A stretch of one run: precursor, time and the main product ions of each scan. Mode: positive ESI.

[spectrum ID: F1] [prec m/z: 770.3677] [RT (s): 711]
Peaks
71.086:2%
95.086:2%
135.081:100%
136.084:8%
173.096:13%
191.107:4%
227.083:74%
228.087:8%
229.080:11%
283.154:21%
284.158:3%
325.180:30%
326.184:6%
341.303:3%
342.309:2%
457.236:3%
511.224:23%
512.229:8%
513.222:5%
770.362:2%
END

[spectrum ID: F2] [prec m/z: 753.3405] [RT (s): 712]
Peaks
107.050:3%
120.967:2%
135.081:100%
136.084:8%
173.096:13%
191.107:4%
227.083:60%
228.087:7%
229.080:11%
283.154:12%
325.180:20%
326.184:4%
511.224:7%
512.228:2%
513.223:3%
END

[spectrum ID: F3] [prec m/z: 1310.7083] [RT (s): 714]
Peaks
558.377:12%
559.381:3%
739.345:6%
740.348:2%
775.322:100%
776.325:44%
777.320:13%
END

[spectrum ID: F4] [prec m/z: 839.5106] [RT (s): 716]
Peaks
357.279:3%
408.176:5%
409.179:6%
410.192:13%
411.198:93%
412.201:27%
413.199:7%
415.281:4%
424.169:2%
426.185:4%
427.195:6%
428.203:16%
429.208:100%
430.212:30%
431.210:9%
445.292:73%
446.218:3%
446.296:37%
447.217:13%
447.298:8%
448.220:2%
449.219:3%
465.230:4%
803.486:3%
821.493:4%
839.515:5%
END

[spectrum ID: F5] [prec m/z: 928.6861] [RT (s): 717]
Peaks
76.040:9%
146.118:41%
159.117:4%
209.133:6%
213.164:6%
227.143:8%
227.179:4%
228.161:9%
229.162:3%
241.195:3%
319.242:25%
320.248:6%
337.253:79%
338.256:19%
355.264:3%
357.278:6%
394.275:6%
395.350:4%
412.283:4%
476.275:4%
482.363:100%
483.367:35%
484.368:4%
500.372:8%
501.376:3%
536.299:12%
558.377:10%
559.380:3%
END

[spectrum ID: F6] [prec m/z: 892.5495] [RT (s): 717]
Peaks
107.967:100%
413.266:67%
414.270:9%
415.282:27%
416.284:6%
431.280:4%
437.263:13%
438.268:4%
449.256:2%
500.259:35%
501.263:11%
END

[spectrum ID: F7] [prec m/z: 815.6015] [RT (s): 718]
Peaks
115.076:3%
159.117:2%
184.074:25%
209.133:3%
213.164:4%
227.143:5%
227.179:2%
259.169:4%
319.242:7%
337.253:14%
338.256:4%
357.278:3%
369.279:100%
370.282:27%
371.286:3%
387.289:16%
388.293:4%
END

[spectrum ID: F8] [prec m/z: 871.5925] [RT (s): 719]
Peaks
82.946:2%
209.133:2%
213.164:3%
227.143:2%
245.154:6%
247.169:2%
259.170:2%
319.241:3%
333.223:2%
337.253:8%
339.290:15%
351.232:5%
352.235:3%
355.263:100%
356.267:24%
357.276:8%
369.243:7%
370.247:4%
373.274:8%
443.279:5%
END

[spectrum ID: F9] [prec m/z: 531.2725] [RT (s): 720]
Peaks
81.071:5%
100.113:4%
105.070:4%
117.055:5%
121.065:5%
135.081:15%
193.027:4%
213.127:4%
227.083:24%
229.081:10%
255.211:5%
372.178:16%
373.167:17%
375.166:4%
389.305:12%
391.178:7%
393.182:5%
411.192:24%
412.196:15%
413.199:25%
414.198:36%
415.199:13%
424.205:4%
425.209:6%
429.194:100%
430.197:38%
431.193:39%
432.208:32%
433.206:12%
447.205:24%
448.209:8%
449.203:10%
450.218:9%
453.202:4%
467.228:4%
495.234:5%
END

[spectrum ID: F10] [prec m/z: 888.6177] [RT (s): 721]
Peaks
245.153:3%
337.252:6%
351.232:4%
355.263:100%
356.267:23%
357.277:3%
369.242:4%
370.245:3%
373.274:11%
374.277:3%
443.279:18%
444.282:5%
END

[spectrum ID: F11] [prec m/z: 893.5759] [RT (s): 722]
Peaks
107.967:25%
413.266:100%
414.270:26%
415.280:9%
416.285:3%
431.278:6%
437.264:3%
499.303:5%
500.258:7%
500.326:3%
501.273:7%
END

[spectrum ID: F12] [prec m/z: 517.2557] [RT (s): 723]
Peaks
76.039:3%
105.071:13%
135.080:2%
146.118:4%
185.133:3%
209.132:2%
211.112:3%
213.128:3%
227.142:2%
239.106:3%
265.121:3%
318.149:2%
319.242:5%
336.158:2%
337.252:8%
346.144:3%
356.267:3%
364.153:2%
413.265:2%
429.238:3%
431.247:7%
449.258:14%
450.262:3%
454.293:11%
455.296:100%
456.299:33%
457.300:6%
467.269:3%
481.258:5%
482.363:3%
515.318:88%
END

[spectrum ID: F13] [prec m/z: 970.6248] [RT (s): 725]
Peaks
76.040:7%
158.081:2%
161.133:2%
215.181:3%
243.175:2%
321.259:8%
339.270:16%
339.292:7%
340.272:6%
355.263:5%
414.300:100%
415.304:30%
442.331:5%
514.314:3%
END

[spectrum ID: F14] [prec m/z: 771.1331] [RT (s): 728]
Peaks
57.071:4%
71.087:4%
81.071:3%
83.086:2%
85.102:3%
89.060:3%
95.086:4%
109.101:3%
135.081:11%
167.026:3%
173.096:3%
209.118:2%
227.083:9%
229.081:3%
325.180:3%
389.063:55%
390.067:14%
405.058:100%
406.062:19%
407.063:3%
631.564:7%
769.361:2%
END

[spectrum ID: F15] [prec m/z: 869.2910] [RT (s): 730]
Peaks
135.081:3%
184.074:2%
227.083:5%
389.063:71%
390.067:16%
413.269:2%
467.241:24%
468.243:6%
503.217:100%
504.220:27%
505.216:17%
END

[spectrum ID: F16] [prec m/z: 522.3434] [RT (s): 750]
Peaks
57.071:3%
73.066:4%
75.045:4%
86.061:3%
89.061:6%
100.113:2%
105.071:5%
117.055:3%
131.107:5%
133.066:3%
133.087:3%
135.081:60%
136.084:5%
161.096:5%
163.016:4%
173.096:36%
174.100:5%
191.107:9%
209.118:50%
210.121:7%
227.083:100%
228.087:13%
229.080:25%
259.133:6%
265.180:61%
266.183:9%
267.114:3%
281.175:10%
301.143:2%
319.154:7%
339.264:4%
340.271:2%
359.140:5%
414.299:4%
415.302:3%
END

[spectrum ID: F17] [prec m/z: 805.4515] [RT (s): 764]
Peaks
57.071:2%
73.066:4%
105.071:3%
107.050:2%
135.081:100%
136.084:8%
147.081:6%
161.096:3%
173.096:17%
184.074:6%
191.107:12%
209.118:43%
210.122:3%
263.164:5%
281.175:8%
325.180:30%
326.184:7%
436.174:2%
493.258:17%
494.259:6%
END

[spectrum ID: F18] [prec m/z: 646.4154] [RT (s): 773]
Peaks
89.060:1%
100.113:4%
105.070:1%
118.123:1%
458.334:1%
478.228:2%
504.341:2%
505.343:1%
529.372:3%
530.379:1%
557.369:1%
575.378:21%
576.381:7%
584.394:1%
585.392:1%
644.414:1%
646.415:100%
END

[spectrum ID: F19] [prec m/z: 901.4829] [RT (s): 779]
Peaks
93.039:2%
175.122:3%
276.172:2%
481.085:2%
488.297:12%
572.318:5%
644.603:3%
737.398:27%
738.395:4%
883.465:5%
884.468:3%
901.481:100%
END

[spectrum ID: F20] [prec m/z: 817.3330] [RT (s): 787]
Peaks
71.087:3%
86.061:3%
86.098:5%
89.060:4%
135.081:5%
184.074:100%
185.077:7%
229.082:3%
781.353:15%
782.360:7%
817.332:72%
END

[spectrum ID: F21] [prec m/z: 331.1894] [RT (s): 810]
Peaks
57.071:17%
69.071:27%
71.086:22%
81.071:49%
83.086:16%
91.055:17%
93.071:27%
95.050:10%
95.086:43%
98.985:64%
101.060:21%
105.071:64%
107.086:23%
109.102:58%
111.045:9%
121.102:79%
123.117:18%
129.055:17%
133.102:29%
135.117:28%
145.101:9%
147.117:26%
149.096:9%
149.133:21%
153.091:72%
165.091:96%
239.180:65%
241.195:77%
242.198:22%
257.190:77%
267.174:26%
285.185:82%
286.188:22%
303.195:55%
313.180:40%
331.187:100%
END

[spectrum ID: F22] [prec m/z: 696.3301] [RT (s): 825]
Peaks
119.050:6%
135.081:17%
149.060:3%
149.096:3%
159.080:4%
161.096:11%
173.096:25%
174.100:2%
183.057:8%
189.091:41%
190.095:4%
191.107:7%
227.083:100%
228.087:13%
229.080:18%
307.170:3%
325.181:2%
END

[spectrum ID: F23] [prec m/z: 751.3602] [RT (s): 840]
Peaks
73.066:3%
81.071:2%
84.082:19%
95.086:3%
107.050:3%
120.967:4%
135.081:100%
136.084:8%
140.071:2%
147.080:2%
164.008:4%
173.096:11%
191.107:6%
209.118:20%
227.083:58%
228.087:7%
229.080:10%
281.175:3%
325.180:16%
326.183:3%
493.258:3%
511.224:6%
END

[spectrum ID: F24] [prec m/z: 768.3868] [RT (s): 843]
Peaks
71.087:2%
73.066:3%
84.082:4%
95.086:3%
107.050:3%
135.081:100%
136.084:8%
147.081:3%
161.096:2%
173.096:12%
191.107:7%
209.117:25%
210.121:3%
227.083:67%
228.087:9%
229.080:13%
281.175:5%
325.180:20%
326.183:3%
341.305:5%
493.259:9%
511.225:14%
512.229:4%
513.223:4%
627.536:3%
END

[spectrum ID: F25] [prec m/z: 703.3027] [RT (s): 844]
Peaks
57.071:3%
67.055:2%
71.086:3%
81.071:3%
83.086:4%
85.102:2%
95.086:3%
97.102:3%
107.050:4%
135.081:100%
136.084:8%
173.096:26%
174.100:3%
183.057:3%
191.107:4%
227.083:41%
228.087:4%
229.080:7%
233.118:5%
313.274:8%
325.180:6%
339.290:9%
359.140:2%
457.237:9%
458.239:2%
511.225:2%
END

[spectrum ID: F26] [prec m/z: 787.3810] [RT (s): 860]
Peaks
57.071:3%
86.061:4%
86.097:6%
87.045:3%
89.061:5%
125.001:2%
167.026:10%
184.074:100%
185.037:3%
185.078:4%
227.084:5%
787.382:50%
END

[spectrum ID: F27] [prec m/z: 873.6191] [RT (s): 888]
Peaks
71.087:3%
87.044:2%
89.060:2%
158.080:2%
227.143:3%
319.242:11%
337.253:37%
338.255:4%
355.263:12%
412.285:100%
413.288:24%
414.291:3%
430.295:3%
767.545:2%
END

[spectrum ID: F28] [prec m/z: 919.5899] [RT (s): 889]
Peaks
89.061:2%
184.073:5%
397.271:100%
398.275:26%
457.231:2%
457.292:48%
458.296:14%
485.288:10%
486.294:2%
END

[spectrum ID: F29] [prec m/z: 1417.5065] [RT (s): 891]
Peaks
107.050:5%
135.081:38%
136.084:7%
227.083:42%
228.087:11%
229.080:54%
230.084:10%
325.179:3%
511.226:9%
512.228:7%
513.223:15%
514.227:7%
515.224:3%
579.533:3%
647.298:14%
648.302:6%
683.274:48%
684.278:20%
685.273:15%
686.272:4%
719.251:100%
720.254:58%
721.249:74%
722.250:23%
723.246:4%
END

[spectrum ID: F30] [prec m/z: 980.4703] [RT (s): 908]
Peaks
107.050:6%
135.081:100%
136.084:7%
173.096:11%
191.106:4%
209.117:39%
210.121:5%
227.083:62%
228.087:8%
229.081:8%
325.180:24%
326.182:5%
493.259:13%
494.265:4%
511.225:9%
512.225:2%
END

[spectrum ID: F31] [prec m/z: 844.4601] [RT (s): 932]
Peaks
71.087:3%
85.102:3%
86.097:4%
120.967:8%
135.081:9%
184.074:100%
185.078:6%
186.222:8%
191.107:3%
227.083:2%
229.080:3%
418.163:9%
431.278:3%
436.172:4%
662.677:3%
663.676:2%
680.379:14%
681.376:6%
844.461:40%
END

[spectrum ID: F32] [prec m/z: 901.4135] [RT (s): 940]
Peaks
135.081:2%
227.084:2%
389.063:100%
390.067:26%
535.339:22%
536.341:7%
END

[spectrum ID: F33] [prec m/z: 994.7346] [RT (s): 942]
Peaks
105.071:33%
106.074:2%
135.081:2%
159.117:2%
213.164:3%
227.084:3%
319.243:6%
337.253:21%
338.256:5%
349.217:4%
355.264:7%
411.326:57%
412.329:17%
429.337:18%
430.339:6%
459.326:100%
460.329:33%
461.334:4%
477.337:26%
478.341:9%
END

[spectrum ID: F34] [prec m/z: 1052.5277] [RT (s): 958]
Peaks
107.050:6%
135.081:100%
136.084:7%
147.081:3%
173.096:14%
191.108:7%
209.118:21%
227.083:66%
228.087:8%
229.080:9%
263.165:2%
325.180:31%
326.184:6%
389.064:7%
390.068:3%
457.236:3%
493.260:9%
511.225:10%
512.227:3%
685.434:3%
END

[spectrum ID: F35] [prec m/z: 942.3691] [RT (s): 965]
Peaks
87.045:4%
135.081:22%
189.091:18%
190.094:3%
227.083:100%
228.087:18%
229.081:33%
230.083:3%
267.115:7%
269.111:3%
453.160:3%
455.156:3%
END

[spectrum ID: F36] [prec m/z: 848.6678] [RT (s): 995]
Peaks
59.050:4%
87.045:18%
89.061:3%
100.113:3%
164.008:2%
186.222:100%
187.226:13%
END

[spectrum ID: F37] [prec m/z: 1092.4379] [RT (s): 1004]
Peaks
107.050:7%
135.081:51%
136.084:5%
173.096:14%
227.083:100%
228.087:16%
229.080:30%
230.084:3%
359.141:8%
361.138:3%
END

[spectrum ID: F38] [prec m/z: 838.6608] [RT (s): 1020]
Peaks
117.091:5%
121.101:3%
133.087:12%
146.982:4%
177.112:4%
184.074:3%
247.206:4%
265.252:6%
291.233:6%
309.279:100%
310.282:21%
311.294:37%
312.297:8%
651.533:7%
652.539:4%
655.569:5%
656.568:4%
836.672:6%
END

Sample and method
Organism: Fusarium fujikuroi
Instrument: Q Exactive
Medium: low-nitrogen ICI medium (6 mM NH4NO3)
Material: culture extract
Treatment: unconditioned medium control
Dataset: Fusarium
